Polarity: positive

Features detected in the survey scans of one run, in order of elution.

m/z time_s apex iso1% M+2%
100.502 193 8.1e0 - -
389.110 194 9.3e0 - -
143.038 194 5.1e0 - -
143.955 195 6.1e0 - -
727.198 196 3.5e1 - -
145.935 196 1.1e1 - -
154.991 197 1.0e1 - -
281.093 197 5.1e0 - -
158.003 198 2.7e1 - -
114.966 198 1.0e1 - -
117.935 198 1.0e1 - -
208.934 198 5.1e0 - -
100.504 201 8.1e0 - -
111.023 202 5.5e1 - -
128.955 202 3.2e1 - -
110.520 202 4.3e0 - -
184.987 203 1.5e1 - -
113.968 203 3.4e1 - -
110.020 203 2.0e1 - -
156.981 203 1.3e1 - -
112.027 204 1.2e1 - -
101.041 205 1.2e1 - -
159.964 205 9.0e0 - -
143.051 206 6.1e0 - -
128.959 207 3.0e1 - -
130.966 208 6.0e1 - -
112.020 208 2.2e1 - -
787.208 208 2.6e1 - -
186.961 209 5.4e1 - -
157.998 209 2.3e1 - -
142.964 209 6.0e0 - -
130.972 210 8.1e1 - -
114.980 211 7.2e0 - -
202.955 211 1.0e1 - -
117.925 211 5.1e0 - -
154.964 212 7.6e0 - -
129.046 212 1.0e1 - -
627.147 212 6.8e0 - -
154.993 213 1.4e1 - -
139.028 213 1.2e1 - -
141.959 214 5.6e1 - -
102.018 214 1.3e1 - -
128.962 214 3.5e1 - -
102.024 215 2.0e1 - -
579.137 216 4.5e1 - -
635.071 217 3.1e1 - -
605.167 217 1.6e1 - -
100.513 217 1.0e1 - -
113.963 219 3.3e1 - -
114.970 219 1.1e1 - -
158.004 219 3.2e1 - -
467.124 221 8.4e1 - -
101.062 221 7.1e0 - -
201.007 221 9.7e0 - -
113.966 222 3.9e1 - -
128.950 222 2.5e1 - -
403.153 223 7.3e0 - -
102.035 224 1.0e1 - -
139.024 224 2.1e1 - -
101.048 224 1.4e1 - -
140.953 224 4.1e0 - -
125.971 225 6.1e0 - -
157.051 225 5.2e0 - -
112.968 225 7.1e0 - -
186.954 226 4.7e1 - -
110.022 226 2.0e1 - -
141.969 226 4.2e1 - -
154.981 226 1.3e1 - -
102.015 227 9.7e0 - -
635.088 227 6.8e1 - -
609.639 227 2.6e1 - -
615.145 228 2.3e1 - -
680.073 228 8.2e1 - -
339.061 229 3.4e1 - -
112.019 230 1.7e1 - -
130.971 231 6.9e1 - -
139.023 231 8.1e0 - -
1162.244 232 3.2e1 - -
772.366 232 2.1e1 - -
772.259 232 1.9e1 - -
184.985 232 1.5e1 - -
773.295 232 1.4e1 - -
114.969 232 8.1e0 - -
1145.291 233 8.2e1 - -
331.040 234 1.0e1 - -
141.962 234 5.8e1 - -
209.158 235 7.4e1 - -
129.040 236 6.1e0 - -
111.025 238 5.4e1 - -
130.967 239 6.8e1 - -
186.961 240 5.5e1 - -
110.020 240 2.9e1 - -
597.154 240 2.4e1 - -
111.982 241 8.1e0 - -
155.004 242 1.0e1 - -
128.954 242 3.3e1 - -
182.980 242 2.1e1 - -
159.969 242 1.3e1 - -
141.962 243 5.2e1 - -
112.015 243 2.3e1 - -
659.143 244 3.0e1 - -
613.162 247 1.5e1 - -
149.952 247 9.5e0 - -
130.970 248 7.5e1 - -
902.106 249 7.7e0 - -
1183.226 250 6.8e1 - -
940.277 250 7.1e0 - -
611.145 251 3.0e1 - -
159.107 252 5.1e1 - -
181.055 252 4.5e1 - -
158.005 252 3.0e1 - -
186.958 253 5.5e1 - -
159.976 254 2.1e1 - -
139.012 254 9.0e0 - -
111.023 254 6.2e1 - -
177.050 254 6.1e0 - -
115.965 255 6.1e0 - -
110.023 255 2.2e1 - -
114.969 256 1.2e1 - -
112.020 257 2.4e1 - -
143.961 257 8.1e0 - -
945.679 258 2.2e1 - -
130.012 258 8.1e0 - -
145.961 259 7.1e0 - -
141.957 261 3.9e1 - -
130.968 262 6.6e1 - -
493.046 263 4.2e0 - -
143.965 263 1.2e1 - -
810.099 264 4.6e1 - -
537.236 264 1.7e1 - -
397.074 264 1.4e1 - -
110.018 265 2.2e1 - -
1303.251 265 8.7e1 - -
649.159 265 5.2e1 - -
801.164 265 2.3e1 - -
809.194 266 7.8e1 - -
626.599 266 4.2e1 - -
177.058 267 9.8e0 - -
117.925 267 5.1e0 - -
112.015 268 2.6e1 - -
186.961 269 6.6e1 - -
110.024 269 2.4e1 - -
637.176 269 4.1e0 - -
111.023 270 7.8e1 - -
114.970 270 9.5e0 - -
130.970 272 8.1e1 - -
699.145 272 1.7e1 - -
143.974 272 1.2e1 - -
158.010 273 2.8e1 - -
139.990 273 1.3e1 - -
113.965 273 3.2e1 - -
139.023 273 2.1e1 - -
129.042 274 9.7e0 - -
142.970 274 6.1e0 - -
112.019 277 3.4e1 - -
143.965 277 1.0e1 - -
141.960 278 4.4e1 - -
154.988 279 2.0e1 - -
100.507 279 1.2e1 - -
112.954 279 6.1e0 - -
102.030 279 1.2e1 - -
523.020 279 6.1e0 - -
311.130 280 8.3e1 - -
594.149 280 4.3e1 - -
324.119 280 1.6e1 - -
110.018 280 2.6e1 - -
759.151 280 2.5e1 - -
102.095 281 7.1e0 - -
142.973 281 8.1e0 - -
102.095 282 7.1e0 - -
101.050 283 1.2e1 - -
114.974 283 1.1e1 - -
142.965 285 1.0e1 - -
111.022 285 7.9e1 - -
113.966 285 4.3e1 - -
102.011 285 1.1e1 - -
100.514 287 1.1e1 - -
126.978 287 6.1e0 - -
130.970 288 8.5e1 - -
112.013 288 2.9e1 - -
149.955 288 1.0e1 - -
158.006 289 2.8e1 - -
111.980 289 1.6e1 - -
221.057 289 6.1e0 - -
117.931 289 4.1e0 - -
110.018 290 2.3e1 - -
147.049 291 7.8e1 - -
804.597 292 2.8e1 - -
798.120 292 2.7e1 - -
870.137 292 2.1e1 - -
648.081 293 3.4e1 - -
111.526 295 1.4e1 - -
128.957 296 3.9e1 - -
158.001 296 3.2e1 - -
114.969 297 7.1e0 - -
182.192 298 3.5e1 - -
102.009 299 1.3e1 - -
145.928 299 1.1e1 - -
130.969 300 9.1e1 - -
139.028 300 1.6e1 - -
